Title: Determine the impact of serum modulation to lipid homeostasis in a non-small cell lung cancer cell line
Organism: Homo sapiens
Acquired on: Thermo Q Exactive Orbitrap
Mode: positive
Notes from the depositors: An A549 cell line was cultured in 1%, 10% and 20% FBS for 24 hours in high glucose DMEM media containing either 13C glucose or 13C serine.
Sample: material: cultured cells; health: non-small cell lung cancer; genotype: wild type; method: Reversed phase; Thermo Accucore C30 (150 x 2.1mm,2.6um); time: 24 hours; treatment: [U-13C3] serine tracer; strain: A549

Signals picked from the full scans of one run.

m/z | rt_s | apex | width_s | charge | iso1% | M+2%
537.524 | 1554 | 3.1e5 | 8 | 1 | 37 | -
694.650 | 1554 | 2.0e5 | 5 | - | - | -
1294.142 | 1556 | 2.4e5 | 6 | 1 | 100 | 52
695.653 | 1556 | 1.4e5 | 6 | - | - | -
1040.868 | 1556 | 9.2e4 | 12 | - | - | -
1322.245 | 1556 | 2.9e5 | 10 | 1 | 109 | 42
687.547 | 1556 | 2.5e5 | 8 | 1 | 56 | -
815.747 | 1556 | 2.3e5 | 7 | 1 | 51 | -
756.665 | 1556 | 1.1e5 | 6 | 1 | 60 | -
939.856 | 1556 | 9.8e4 | 5 | - | - | -
1348.261 | 1557 | 4.3e5 | 6 | 1 | 106 | 58
1320.157 | 1557 | 1.8e5 | 6 | 1 | 98 | 52
1013.850 | 1557 | 1.3e5 | 9 | 1 | 69 | -
1353.218 | 1557 | 1.2e5 | 5 | 1 | 65 | -
720.607 | 1557 | 1.1e5 | 5 | - | - | -
704.633 | 1557 | 7.3e5 | 7 | 1 | 44 | -
960.886 | 1557 | 7.1e5 | 16 | - | - | -
963.835 | 1558 | 2.9e5 | 19 | 1 | 75 | -
698.671 | 1558 | 9.5e4 | 5 | - | - | -
1341.217 | 1559 | 4.1e5 | 8 | 1 | 103 | 57
1046.910 | 1559 | 2.4e5 | 8 | 1 | 71 | 29
1374.276 | 1560 | 1.9e5 | 6 | 1 | 115 | 61
1237.155 | 1560 | 1.7e5 | 8 | 1 | 97 | -
369.428 | 1560 | 9.4e4 | 86 | - | - | -
697.589 | 1560 | 7.9e5 | 15 | 1 | 48 | -
1296.229 | 1561 | 2.1e5 | 8 | 1 | 112 | 47
713.562 | 1561 | 1.4e5 | 15 | 1 | 57 | -
961.890 | 1561 | 1.6e5 | 17 | - | - | -
619.542 | 1562 | 2.1e5 | 6 | 1 | 39 | -
731.651 | 1563 | 2.1e5 | 8 | - | - | -
1020.894 | 1563 | 1.5e5 | 8 | 1 | 91 | -
954.795 | 1563 | 1.3e5 | 13 | - | - | -
1216.097 | 1563 | 9.2e4 | 4 | 1 | 94 | -
937.819 | 1563 | 7.8e5 | 13 | - | - | -
1060.926 | 1563 | 6.8e5 | 11 | 1 | 77 | 28
1211.140 | 1563 | 2.3e5 | 6 | 1 | 86 | 49
939.826 | 1563 | 1.8e5 | 11 | - | - | -
289.059 | 1563 | 9.4e4 | 86 | - | - | -
255.174 | 1563 | 9.2e4 | 4 | - | - | -
730.648 | 1564 | 3.7e5 | 8 | - | - | -
938.822 | 1565 | 5.1e5 | 12 | - | - | -
1368.236 | 1565 | 2.6e5 | 12 | 1 | 63 | -
953.793 | 1565 | 2.0e5 | 12 | - | - | -
747.683 | 1566 | 1.1e5 | 9 | - | - | -
1367.233 | 1567 | 2.5e5 | 12 | - | - | -
957.866 | 1567 | 1.8e5 | 9 | - | - | -
1292.309 | 1567 | 1.1e5 | 3 | - | - | -
739.578 | 1568 | 2.9e5 | 8 | 1 | 58 | -
1393.249 | 1568 | 2.9e5 | 7 | 1 | 101 | 61
888.837 | 1568 | 1.2e5 | 10 | 1 | 55 | -
929.783 | 1568 | 1.0e5 | 9 | - | - | -
605.550 | 1568 | 2.2e5 | 8 | 1 | 39 | -
989.850 | 1568 | 1.3e5 | 20 | - | - | -
633.581 | 1570 | 1.1e5 | 11 | - | - | -
990.853 | 1570 | 1.0e5 | 15 | - | - | -
927.777 | 1571 | 3.7e5 | 8 | 1 | 61 | -
1086.941 | 1571 | 1.0e5 | 32 | 1 | 84 | -
607.566 | 1571 | 1.5e5 | 13 | - | - | -
357.066 | 1571 | 1.2e5 | 131 | - | - | -
453.239 | 1572 | 9.3e4 | 12 | - | - | -
850.822 | 1574 | 1.6e5 | 10 | - | - | -
579.534 | 1574 | 2.3e5 | 8 | 1 | 38 | -
300.061 | 1574 | 1.1e5 | 319 | - | - | -
765.595 | 1574 | 1.0e5 | 13 | - | - | -
901.762 | 1575 | 2.5e5 | 7 | 1 | 62 | -
628.602 | 1576 | 1.2e5 | 8 | - | - | -
1048.925 | 1577 | 1.3e5 | 11 | 1 | 91 | -
938.853 | 1577 | 9.2e4 | 6 | - | - | -
914.853 | 1579 | 1.5e5 | 9 | 1 | 68 | -
749.621 | 1580 | 4.9e5 | 13 | 1 | 58 | -
659.574 | 1581 | 3.2e5 | 8 | 1 | 52 | -
1291.202 | 1581 | 1.8e5 | 6 | 1 | 117 | 60
1381.249 | 1581 | 1.7e5 | 7 | 1 | 102 | 49
1022.911 | 1581 | 1.6e5 | 12 | 1 | 87 | -
680.634 | 1582 | 5.8e5 | 8 | 1 | 46 | -
824.806 | 1582 | 1.2e5 | 6 | 1 | 52 | -
1066.884 | 1582 | 1.1e5 | 7 | - | - | -
972.895 | 1583 | 6.0e5 | 12 | 1 | 58 | 23
1065.881 | 1585 | 1.1e5 | 8 | - | - | -
776.639 | 1585 | 3.9e5 | 6 | 1 | 27 | -
789.853 | 1585 | 1.4e5 | 6 | 1 | 43 | -
498.469 | 1585 | 9.5e4 | 77 | - | - | -
381.297 | 1586 | 1.0e5 | 45 | - | - | -
894.849 | 1586 | 2.5e5 | 10 | - | - | -
791.611 | 1586 | 1.3e5 | 6 | 1 | 73 | -
798.712 | 1586 | 1.3e5 | 8 | 1 | 55 | -
775.636 | 1587 | 7.3e5 | 7 | - | - | -
706.650 | 1587 | 7.1e5 | 8 | 1 | 55 | 14
1011.914 | 1587 | 5.8e5 | 20 | - | - | -
711.605 | 1588 | 1.0e5 | 5 | - | - | -
1074.940 | 1588 | 9.5e4 | 7 | 1 | 79 | -
999.915 | 1589 | 1.2e5 | 15 | - | - | -
240.232 | 1590 | 1.1e5 | 84 | - | - | -
630.332 | 1591 | 1.6e5 | 9 | 1 | 31 | -
998.910 | 1591 | 1.6e5 | 22 | - | - | -
629.605 | 1591 | 1.3e5 | 7 | - | - | -
628.603 | 1593 | 3.1e5 | 8 | - | - | -
920.864 | 1593 | 5.6e5 | 14 | 1 | 62 | 22
668.634 | 1593 | 1.9e5 | 8 | 1 | 49 | -
891.857 | 1595 | 9.2e4 | 15 | - | - | -
732.665 | 1595 | 1.0e5 | 15 | - | - | -
890.854 | 1596 | 1.6e5 | 13 | - | - | -
1039.865 | 1598 | 1.8e5 | 8 | 1 | 64 | -
1024.925 | 1600 | 1.0e5 | 27 | - | - | -
591.571 | 1601 | 9.7e4 | 8 | - | - | -
894.848 | 1602 | 3.1e5 | 10 | 1 | 69 | -
869.793 | 1602 | 1.8e5 | 8 | 1 | 72 | -
1013.850 | 1603 | 1.0e5 | 8 | 1 | 72 | -
1041.880 | 1604 | 1.1e5 | 11 | 1 | 56 | -
1292.311 | 1604 | 9.3e4 | 29 | - | - | -
680.632 | 1605 | 3.4e5 | 8 | 1 | 54 | -
1333.320 | 1605 | 1.5e5 | 8 | 1 | 110 | -
313.273 | 1606 | 9.6e4 | 40 | - | - | -
991.865 | 1606 | 3.3e5 | 13 | 1 | 73 | 25
1331.231 | 1606 | 3.2e5 | 6 | 1 | 95 | 53
338.217 | 1606 | 1.8e5 | 972 | - | - | -
542.391 | 1606 | 1.0e5 | 214 | - | - | -
804.489 | 1606 | 9.9e4 | 155 | - | - | -
843.776 | 1607 | 1.5e5 | 7 | 1 | 70 | -
642.618 | 1607 | 1.0e5 | 8 | - | - | -
322.176 | 1607 | 1.0e5 | 3 | - | - | -
406.138 | 1607 | 1.8e5 | 846 | - | - | -
565.556 | 1607 | 1.7e5 | 7 | - | - | -
304.248 | 1607 | 1.1e5 | 570 | - | - | -
1340.161 | 1608 | 2.5e5 | 8 | - | - | -
630.192 | 1608 | 2.0e5 | 77 | - | - | -
658.653 | 1608 | 9.1e4 | 36 | - | - | -
696.665 | 1609 | 3.7e5 | 9 | - | - | -
1293.218 | 1609 | 2.9e5 | 7 | 1 | 104 | 56
287.273 | 1609 | 1.4e5 | 10 | - | - | -
1303.209 | 1609 | 1.3e5 | 7 | 1 | 70 | -
731.548 | 1609 | 1.2e5 | 8 | - | - | -
1050.940 | 1609 | 1.1e5 | 10 | - | - | -
1341.165 | 1610 | 2.4e5 | 7 | 1 | 61 | -
1029.838 | 1610 | 1.5e5 | 10 | - | - | -
1354.370 | 1610 | 1.2e5 | 11 | - | - | -
760.462 | 1610 | 1.0e5 | 33 | - | - | -
442.337 | 1610 | 5.5e5 | 983 | - | - | -
689.562 | 1610 | 3.3e5 | 10 | 1 | 60 | -
440.321 | 1610 | 3.2e5 | 984 | 1 | 23 | -
445.120 | 1610 | 3.2e5 | 874 | 1 | 37 | -
1348.264 | 1610 | 3.2e5 | 7 | 1 | 41 | -
1060.925 | 1610 | 2.0e5 | 8 | 1 | 79 | -
590.228 | 1610 | 2.0e5 | 13 | - | - | -
733.549 | 1610 | 1.8e5 | 32 | - | - | -
1302.204 | 1610 | 1.6e5 | 7 | - | - | -
257.226 | 1610 | 1.5e5 | 6 | - | - | -
1331.079 | 1610 | 1.5e5 | 10 | - | - | -
512.416 | 1610 | 1.4e5 | 719 | - | - | -
243.210 | 1610 | 1.4e5 | 10 | - | - | -
758.567 | 1610 | 1.2e5 | 10 | - | - | -
343.136 | 1610 | 1.1e5 | 48 | - | - | -
499.367 | 1610 | 1.1e5 | 38 | - | - | -
1132.313 | 1610 | 1.0e5 | 14 | - | - | -
651.607 | 1610 | 1.0e5 | 5 | - | - | -
910.257 | 1610 | 9.8e4 | 46 | - | - | -
600.432 | 1610 | 9.7e4 | 6 | - | - | -
584.291 | 1610 | 9.3e4 | 15 | - | - | -
380.264 | 1610 | 9.1e4 | 115 | - | - | -
896.297 | 1610 | 9.1e4 | 76 | - | - | -
965.850 | 1611 | 4.5e5 | 14 | - | - | -
989.947 | 1611 | 1.6e5 | 7 | - | - | -
356.068 | 1611 | 1.5e5 | 824 | - | - | -
967.856 | 1611 | 1.2e5 | 12 | - | - | -
259.241 | 1611 | 1.1e5 | 7 | - | - | -
1025.929 | 1611 | 1.0e5 | 9 | - | - | -
503.107 | 1611 | 9.8e4 | 482 | - | - | -
697.668 | 1611 | 1.9e5 | 10 | - | - | -
607.456 | 1611 | 9.4e4 | 9 | - | - | -
1088.957 | 1612 | 4.9e5 | 9 | 1 | 77 | 40
963.904 | 1612 | 3.4e5 | 10 | 1 | 20 | -
1332.081 | 1612 | 1.5e5 | 10 | - | - | -
1350.205 | 1612 | 1.4e5 | 6 | 1 | 106 | 63
485.112 | 1612 | 1.1e5 | 26 | - | - | -
425.311 | 1612 | 1.1e5 | 213 | - | - | -
595.165 | 1612 | 1.0e5 | 44 | - | - | -
981.825 | 1612 | 1.0e5 | 15 | 1 | 86 | -
1030.841 | 1612 | 9.9e4 | 7 | - | - | -
556.297 | 1612 | 9.4e4 | 549 | - | - | -
1048.925 | 1613 | 1.1e5 | 6 | - | - | -
764.573 | 1613 | 9.2e4 | 29 | - | - | -
966.854 | 1613 | 3.2e5 | 14 | - | - | -
1014.932 | 1613 | 2.5e5 | 13 | - | - | -
631.193 | 1613 | 9.3e4 | 66 | - | - | -
1378.326 | 1614 | 1.0e5 | 65 | - | - | -
788.573 | 1614 | 9.6e4 | 54 | - | - | -
906.671 | 1614 | 9.1e4 | 37 | - | - | -
543.339 | 1614 | 9.1e4 | 10 | - | - | -
1371.264 | 1615 | 4.3e5 | 7 | 1 | 95 | 58
482.153 | 1615 | 1.1e5 | 50 | - | - | -
725.620 | 1616 | 2.8e5 | 7 | 1 | 65 | -
984.895 | 1618 | 3.3e5 | 8 | 1 | 59 | -
1017.879 | 1618 | 1.0e5 | 10 | - | - | -
939.834 | 1619 | 3.2e5 | 17 | 1 | 71 | 26
937.890 | 1619 | 1.9e5 | 17 | - | - | -
324.237 | 1619 | 1.1e5 | 551 | - | - | -
1010.910 | 1620 | 7.9e5 | 13 | 1 | 72 | -
1298.173 | 1621 | 1.8e5 | 8 | 1 | 94 | 56
936.886 | 1622 | 7.6e5 | 17 | - | - | -
1307.232 | 1622 | 1.6e5 | 7 | 1 | 82 | -
